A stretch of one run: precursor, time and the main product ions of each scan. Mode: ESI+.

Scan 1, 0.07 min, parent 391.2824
masses: [148.9381, 279.1370, 113.1222, 166.9618, 71.0496, 278.2861, 229.0913, 149.8982, 331.1593, 374.0934, 373.1833, 109.0909]
heights: [100, 81, 27, 21, 15, 4, 3, 3, 2, 2, 2, 1]

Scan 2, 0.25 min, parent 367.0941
masses: [349.3088, 175.1800, 309.2073, 335.0498, 307.3714, 159.1694, 344.0241, 311.3756, 255.2507, 294.8398, 325.6624, 235.1136, 192.2250, 135.1714, 201.1115, 308.1692, 125.0367, 339.2819, 123.1192, 145.0823, 254.2894, 326.9594, 328.7691, 86.9256, 341.6855, 179.1819, 243.1848, 149.1262]
heights: [100, 66, 51, 34, 33, 32, 29, 26, 24, 24, 18, 18, 17, 17, 15, 15, 13, 12, 12, 11, 11, 10, 10, 10, 9, 8, 7, 7]

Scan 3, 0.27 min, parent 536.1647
masses: [519.1932, 503.1687, 281.0993, 415.1733, 299.0421, 517.6579, 476.8033, 472.0667, 476.0411, 502.2022, 495.8715, 369.3546, 528.3604, 297.1327, 173.2226, 490.8255, 492.5405, 456.1263]
heights: [100, 58, 23, 12, 10, 7, 5, 5, 5, 5, 4, 4, 4, 3, 2, 2, 1, 1]

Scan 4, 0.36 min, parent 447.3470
masses: [430.9690, 289.1651, 141.0386, 307.2869, 428.6897, 429.4548, 395.9108, 406.0284, 424.7928, 327.0684, 343.1411, 148.9156, 439.9472, 412.0812, 420.1748, 388.1023, 227.1087, 308.0946, 287.2597, 403.2850, 275.8914, 306.6812, 399.0290, 112.1283, 386.9590, 389.2196, 192.1248, 277.0862]
heights: [100, 88, 67, 28, 17, 13, 12, 10, 9, 9, 8, 8, 8, 7, 7, 6, 6, 6, 5, 5, 5, 5, 5, 4, 4, 3, 3, 3]

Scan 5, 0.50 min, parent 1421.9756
masses: [1377.7153]
heights: [100]

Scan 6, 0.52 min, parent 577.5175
masses: [265.2988, 247.2885, 561.4625, 569.7094, 201.0939, 320.2034, 532.6235, 445.1294, 367.3307, 504.4825, 552.3667, 500.2633, 266.3297, 503.6752, 558.9105, 189.0416, 479.9120, 505.7674, 268.2823, 153.1263, 159.1477, 549.7850, 221.1944, 333.1294, 123.1319, 517.9855, 240.1785, 215.1988]
heights: [100, 25, 21, 19, 13, 12, 10, 10, 9, 8, 8, 8, 8, 7, 7, 7, 7, 7, 6, 6, 6, 5, 5, 5, 5, 5, 4, 4]

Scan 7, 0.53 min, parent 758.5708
masses: [184.0577, 280.9444, 429.1750, 503.3813, 504.2053, 502.6013, 414.9936, 441.4339, 298.9224, 722.5474, 341.1539, 548.3400, 603.4371, 282.9323, 355.0947, 430.1941, 617.3696, 221.0629, 639.2769, 455.3857, 699.7057, 266.0189, 356.0293, 741.2156, 496.4525, 281.9762, 285.0647, 740.4482]
heights: [100, 52, 22, 22, 20, 18, 17, 16, 15, 14, 14, 14, 13, 12, 11, 10, 10, 10, 9, 7, 7, 7, 7, 7, 6, 5, 5, 5]

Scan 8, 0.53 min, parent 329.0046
masses: [253.1656, 251.1398, 311.1246, 176.9978, 175.0250, 312.0553, 121.1359, 286.0696, 265.2442, 209.1115, 231.0177, 153.0636, 267.1445, 252.0896, 247.1603, 217.0801, 269.2310, 284.9644, 139.1023, 156.0186]
heights: [100, 72, 26, 23, 22, 19, 15, 14, 13, 13, 13, 12, 11, 10, 8, 7, 6, 6, 5, 4]

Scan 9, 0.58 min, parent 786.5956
masses: [184.0320, 601.7245, 320.6763, 751.7104, 731.7052, 623.3290, 723.7203, 742.6783, 522.4324, 688.9105, 667.2094, 726.5911, 227.8853, 770.8375, 724.7966]
heights: [100, 24, 23, 21, 14, 13, 13, 10, 10, 8, 8, 6, 5, 4, 4]

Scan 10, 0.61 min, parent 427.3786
masses: [269.2046, 287.3170, 315.2639, 129.0710, 408.9073, 141.1096, 409.7230, 111.0483, 179.2154, 297.3449, 383.7602, 331.2134, 367.7705, 337.0240, 172.1138, 404.2116, 270.2675, 101.0651, 226.7723, 203.1832, 383.0821, 99.1067, 277.2906, 85.0262, 370.8860, 350.8325, 296.2878, 188.1359]
heights: [100, 39, 13, 12, 10, 9, 8, 8, 5, 4, 4, 4, 4, 3, 2, 2, 2, 2, 2, 2, 2, 2, 2, 2, 2, 1, 1, 1]

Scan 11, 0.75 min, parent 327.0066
masses: [250.9970, 239.2454, 309.2052, 157.1461, 283.3097, 286.1295, 177.0722, 295.1715, 263.1772, 268.1872, 299.2045, 297.0670, 285.1674, 245.3028, 271.2273, 284.0677, 113.0903, 265.0099, 134.9633, 205.0677, 132.9001, 89.1058, 264.2534, 249.0477, 99.0627]
heights: [100, 27, 22, 17, 12, 11, 10, 10, 9, 9, 8, 7, 7, 6, 6, 5, 4, 4, 4, 4, 3, 3, 3, 3, 2]

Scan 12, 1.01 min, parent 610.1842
masses: [355.1863, 425.4906, 575.4320, 593.6993, 592.3124, 371.3165, 337.3581, 281.1200, 576.2588, 578.6871, 410.2935, 168.8876, 221.1830, 333.1483, 354.1354, 590.5513, 299.3693, 577.1699, 534.0365]
heights: [100, 19, 19, 11, 10, 6, 6, 5, 5, 5, 4, 4, 4, 3, 3, 3, 3, 3, 2]

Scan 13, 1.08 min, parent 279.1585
masses: [205.0290, 148.9540, 261.2742, 167.0326, 251.1921, 205.9457, 233.1101, 240.0678, 237.1269, 234.9305, 155.1510, 218.9141, 171.9486, 229.2507, 151.0619, 180.9814, 141.0169, 121.1223, 203.2136, 262.2477, 216.8522, 223.0910, 207.0518, 231.1333, 163.1729, 199.0829, 189.1292, 238.0389]
heights: [100, 21, 16, 15, 5, 5, 4, 4, 4, 4, 4, 3, 3, 3, 3, 3, 2, 2, 2, 2, 2, 2, 2, 2, 1, 1, 1, 1]

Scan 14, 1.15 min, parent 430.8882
masses: [320.9439, 413.3358, 319.0087, 329.2307, 342.3417, 370.9661, 255.2720, 385.2980, 209.0346, 316.9640, 309.3232, 414.7980, 408.7723, 298.3472, 165.0901, 361.0395, 203.0665, 328.1546, 225.0674, 333.0758, 98.9577]
heights: [100, 43, 35, 29, 28, 20, 20, 17, 14, 13, 13, 12, 12, 12, 12, 11, 11, 9, 8, 7, 4]

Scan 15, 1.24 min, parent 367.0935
masses: [309.0121, 340.1872, 349.1787, 323.1281, 307.1576, 310.0820, 269.0264, 173.1190, 329.1696, 321.0878, 325.0521, 123.0264, 237.0760, 171.1846, 201.1107, 339.2997, 249.2993, 293.2913, 253.2506, 301.1486, 239.1212]
heights: [100, 47, 10, 7, 6, 5, 5, 4, 3, 3, 2, 2, 2, 2, 2, 2, 2, 1, 1, 1, 1]

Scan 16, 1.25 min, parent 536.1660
masses: [519.1924, 503.2083, 281.1096, 298.9897, 476.0794, 492.3457, 518.0588, 415.0953, 327.2655, 491.1065, 520.6177, 434.3156, 225.0711, 464.0168, 221.0496, 529.2489, 502.2139, 506.2804, 460.9568, 377.1782, 524.3549]
heights: [100, 54, 28, 10, 9, 7, 6, 5, 4, 3, 3, 2, 2, 2, 2, 2, 2, 1, 1, 1, 1]

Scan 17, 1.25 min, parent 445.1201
masses: [429.2041, 436.7291, 426.9027, 428.3710, 385.2538, 341.1274, 321.3495, 307.3073, 369.1681, 404.9443, 227.1384, 259.2953, 399.2945]
heights: [100, 14, 12, 6, 4, 3, 3, 3, 2, 2, 2, 2, 1]

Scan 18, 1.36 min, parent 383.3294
masses: [365.3047, 323.0059, 237.0856, 219.1349, 355.2291, 340.8985, 325.2181, 175.0093, 326.2362, 247.2766, 253.2139, 309.2344, 337.2620, 201.1927, 147.1163, 284.8615, 81.0822, 339.9441, 353.8916, 357.1836, 365.9810, 279.2594, 289.3423, 163.0249, 324.0485, 281.2516, 295.2528, 342.0121]
heights: [100, 39, 22, 21, 18, 17, 16, 15, 14, 14, 14, 13, 13, 13, 12, 11, 10, 7, 6, 6, 5, 5, 5, 4, 4, 4, 3, 3]

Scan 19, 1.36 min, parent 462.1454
masses: [445.1353, 444.2068, 445.7426, 418.2628, 155.1082, 379.3927, 323.3070, 327.2433, 427.3996, 418.9642, 367.1833, 403.0997, 373.1408, 439.0602, 255.1888]
heights: [100, 34, 15, 10, 9, 8, 6, 6, 5, 5, 5, 3, 3, 2, 2]

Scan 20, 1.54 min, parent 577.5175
masses: [560.7414, 135.0801, 313.3622, 314.2193, 479.5500, 569.0681, 519.1046, 531.7854, 119.1026, 503.5315, 389.3448, 151.1911, 246.2357, 365.4143, 506.3532, 558.9658, 241.0350, 165.1634, 204.1323, 310.3500, 319.2635, 223.0918, 549.3990, 424.0586, 472.9302, 561.3602, 419.0213, 312.3030]
heights: [100, 78, 56, 53, 46, 45, 41, 39, 35, 33, 32, 32, 31, 28, 26, 26, 22, 21, 21, 20, 20, 19, 19, 19, 19, 18, 15, 15]

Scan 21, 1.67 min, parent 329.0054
masses: [252.9585, 311.2332, 251.0440, 136.9568, 312.1159, 179.9242, 241.1341, 173.0854, 225.0809, 209.2591, 269.2137, 239.1009, 183.0209, 138.0809, 197.2358, 283.1667, 155.9323, 111.0176]
heights: [100, 30, 23, 11, 11, 10, 6, 6, 5, 5, 5, 4, 3, 3, 2, 2, 2, 1]

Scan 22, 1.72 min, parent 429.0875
masses: [318.9648, 341.1311, 165.0613, 410.9517, 368.7845, 129.9282, 384.8517, 359.0725, 331.1530, 412.0844, 348.9866, 409.0860, 238.2815, 325.1732, 335.3176, 270.8913, 319.9936, 369.9598, 96.0402, 296.8627, 119.1592, 385.9546]
heights: [100, 90, 20, 15, 13, 11, 11, 11, 9, 7, 6, 5, 5, 4, 4, 4, 4, 3, 3, 2, 2, 2]

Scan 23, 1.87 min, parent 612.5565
masses: [357.1356, 356.1704, 355.1319, 548.9902, 594.9069, 358.1834, 595.7175, 576.9578, 592.8610, 577.6328, 373.2383, 579.2330, 313.3815, 492.1542, 403.1046, 568.1660, 350.2067, 557.6182, 339.3185, 552.9096, 495.9774, 568.8140, 549.6902, 596.4653, 283.0753, 485.4005, 539.8064, 554.1982]
heights: [100, 37, 29, 22, 22, 20, 19, 17, 16, 11, 11, 11, 10, 9, 8, 8, 8, 8, 8, 6, 5, 5, 4, 4, 4, 4, 4, 4]

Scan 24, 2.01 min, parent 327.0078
masses: [251.0455, 175.1260, 199.9460, 267.0543, 251.8530, 266.1826, 213.2731, 120.9615, 295.0711, 273.2533, 195.2336, 310.3279, 123.1190, 227.1744, 268.9221]
heights: [100, 13, 12, 11, 6, 6, 5, 4, 3, 3, 3, 2, 2, 2, 2]

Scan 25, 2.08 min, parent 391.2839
masses: [148.9269, 279.2262, 113.0734, 167.0010, 71.0996, 261.1263, 373.3558, 345.2064, 326.9980, 362.1793, 329.1337, 321.3838, 347.3066, 301.0824, 331.1316, 305.1310, 319.9254]
heights: [100, 88, 27, 23, 12, 12, 6, 3, 2, 2, 2, 2, 2, 1, 1, 1, 1]

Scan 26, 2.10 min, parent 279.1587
masses: [205.0890, 148.9949, 261.3081, 195.1448, 122.9184, 164.0464, 221.1682, 167.0943, 161.1861, 135.1688, 234.9619, 215.1858, 255.9941, 238.7775, 237.9053, 109.0983, 114.9737, 121.0372, 218.9756, 127.0957, 183.0687, 164.8150, 205.8421, 176.1239, 218.0636]
heights: [100, 32, 19, 6, 6, 6, 5, 4, 4, 4, 4, 4, 4, 3, 3, 3, 3, 2, 2, 2, 2, 2, 1, 1, 1]

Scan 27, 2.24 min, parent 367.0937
masses: [309.0415, 340.1614, 349.3274, 287.3098, 233.2192, 278.9226, 307.9184, 339.3774, 335.2992, 270.9408, 269.1189, 91.0476, 149.0372, 135.0163, 241.2385, 109.0633, 175.1282, 249.1776, 307.2507, 225.0934, 236.9929]
heights: [100, 52, 16, 6, 5, 5, 4, 4, 4, 4, 3, 3, 3, 2, 2, 2, 2, 2, 2, 1, 1]

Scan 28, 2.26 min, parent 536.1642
masses: [519.1044, 503.1891, 281.0815, 299.0395, 517.8391, 500.0856, 476.8551, 506.7319, 514.1470, 209.1750, 415.1018, 149.0548, 297.1159, 522.4205, 274.2203, 422.0200, 478.8023, 303.6713, 323.7781]
heights: [100, 50, 18, 8, 7, 3, 3, 2, 2, 2, 2, 2, 1, 1, 1, 1, 1, 1, 1]

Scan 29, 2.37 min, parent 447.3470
masses: [431.2111, 289.1421, 141.1739, 85.1096, 307.3068, 149.0209, 430.0264, 299.2184, 444.9864, 83.0568, 429.0376, 407.2679, 365.1918, 398.7600, 287.6938, 418.6601, 387.7828, 327.1450, 402.2925, 212.0393, 337.4051, 93.9783, 196.9926, 258.2988, 165.0097, 361.1654, 328.2698, 125.0386]
heights: [100, 58, 57, 37, 27, 21, 18, 13, 11, 11, 9, 9, 9, 7, 7, 6, 6, 5, 5, 5, 5, 5, 5, 4, 4, 4, 3, 3]

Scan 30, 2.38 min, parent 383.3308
masses: [365.0944, 201.0708, 338.9946, 225.2364, 325.2286, 331.3767, 365.8078, 145.0520, 149.0997, 247.2572, 324.0198, 362.9749, 175.0773, 309.3602, 164.9562, 226.1148, 163.1845, 243.0974, 209.1963, 239.1896, 173.0067, 223.0132, 109.1412]
heights: [100, 28, 26, 26, 20, 20, 19, 16, 14, 14, 13, 11, 11, 10, 10, 6, 6, 6, 5, 5, 4, 4, 3]

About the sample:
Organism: Papio anubis
MS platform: LTQ Orbitrap Velos (Thermo Scientific)
Material: fetal cardiac tissue
Dataset: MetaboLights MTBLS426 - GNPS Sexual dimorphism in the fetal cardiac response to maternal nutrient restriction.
